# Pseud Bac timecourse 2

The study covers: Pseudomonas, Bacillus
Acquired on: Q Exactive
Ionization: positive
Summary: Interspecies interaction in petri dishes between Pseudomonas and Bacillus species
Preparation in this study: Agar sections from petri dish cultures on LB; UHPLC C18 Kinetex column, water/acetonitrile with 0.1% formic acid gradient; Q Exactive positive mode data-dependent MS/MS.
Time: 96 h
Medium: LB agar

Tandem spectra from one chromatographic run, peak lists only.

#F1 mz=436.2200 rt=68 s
data <- data.frame(mz = c(436.217, 419.191, 391.195, 308.158, 290.146, 266.112, 262.152, 211.105, 169.059, 138.053),
  i = c(1000, 93, 241, 295, 31, 18, 15, 117, 12, 50))

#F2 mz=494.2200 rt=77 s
data <- data.frame(mz = c(477.154, 476.212, 405.176, 395.154, 380.143, 378.127, 377.143, 362.133, 359.134, 349.149, 334.137, 331.161, 266.111, 264.132, 248.100, 230.090, 185.092, 169.059, 152.032, 136.075, 118.087),
  i = c(212, 162, 164, 1000, 90, 33, 171, 160, 75, 56, 118, 56, 224, 55, 631, 87, 54, 31, 67, 31, 53))

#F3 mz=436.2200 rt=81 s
data <- data.frame(mz = c(436.217, 419.190, 391.196, 308.158, 290.147, 266.110, 262.153, 211.106, 169.058, 151.048, 138.053),
  i = c(1000, 110, 294, 295, 35, 21, 13, 147, 13, 9, 41))

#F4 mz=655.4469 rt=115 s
data <- data.frame(mz = c(328.223, 229.155, 197.128, 169.134, 116.071, 86.096),
  i = c(837, 1000, 182, 145, 30, 40))

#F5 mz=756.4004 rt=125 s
data <- data.frame(mz = c(360.193, 263.139, 245.128, 229.155, 229.102, 217.134, 201.106, 126.055, 120.081, 116.071, 104.053),
  i = c(1000, 404, 216, 378, 41, 227, 43, 33, 38, 74, 83))

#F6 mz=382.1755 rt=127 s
data <- data.frame(mz = c(382.175, 364.168, 285.121, 269.093, 267.109, 251.137, 251.082, 235.105, 217.095, 198.052, 188.068, 172.040, 154.084, 138.053, 86.096),
  i = c(1000, 10, 325, 321, 16, 24, 71, 52, 32, 52, 139, 100, 33, 116, 11))

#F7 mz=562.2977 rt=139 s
data <- data.frame(mz = c(415.268, 360.195, 316.132, 229.155, 203.102, 185.092, 175.108, 141.066, 130.086, 104.053),
  i = c(32, 79, 43, 1000, 53, 151, 44, 36, 41, 252))

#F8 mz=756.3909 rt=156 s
data <- data.frame(mz = c(756.391, 712.366, 657.322, 639.311, 613.295, 611.320, 595.321, 556.274, 546.280, 459.223, 435.223, 336.152, 316.163, 292.128, 274.153),
  i = c(1000, 13, 258, 28, 62, 25, 63, 119, 12, 34, 17, 31, 14, 15, 16))

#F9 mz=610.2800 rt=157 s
data <- data.frame(mz = c(610.285, 511.217, 493.207, 465.211, 382.174, 343.197, 285.121, 267.090, 138.053, 127.087, 86.097),
  i = c(1000, 596, 30, 48, 167, 42, 111, 40, 19, 25, 29))

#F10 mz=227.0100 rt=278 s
data <- data.frame(mz = c(227.014, 192.045, 191.037, 164.026, 156.068, 90.977),
  i = c(528, 312, 1000, 86, 498, 53))

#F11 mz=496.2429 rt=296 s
data <- data.frame(mz = c(496.242, 435.189, 376.393, 186.078, 185.990, 185.077, 184.073, 167.980, 124.938, 105.110, 104.107, 86.097),
  i = c(466, 1000, 32, 98, 32, 158, 301, 328, 150, 130, 474, 49))

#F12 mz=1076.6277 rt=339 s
data <- data.frame(mz = c(1076.625, 789.650, 612.303, 499.222, 481.265, 409.224, 391.268, 320.229, 244.076, 226.746),
  i = c(1000, 62, 74, 125, 69, 188, 60, 57, 62, 53))

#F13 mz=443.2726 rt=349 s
data <- data.frame(mz = c(443.272, 207.059, 190.032, 124.102),
  i = c(543, 344, 1000, 31))

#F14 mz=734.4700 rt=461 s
data <- data.frame(mz = c(734.471, 691.430, 480.246, 478.230, 437.205, 435.188, 415.222, 413.207, 301.211, 299.196, 226.022, 200.952, 186.079, 185.990, 185.077, 184.073, 176.992, 167.980, 142.948, 124.937, 86.097),
  i = c(1000, 38, 52, 128, 40, 113, 81, 197, 71, 45, 27, 15, 15, 106, 37, 136, 54, 401, 31, 152, 13))

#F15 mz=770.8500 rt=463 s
data <- data.frame(mz = c(430.915, 362.927, 294.939, 226.952, 195.003, 158.964, 90.977),
  i = c(123, 242, 38, 1000, 99, 430, 302))
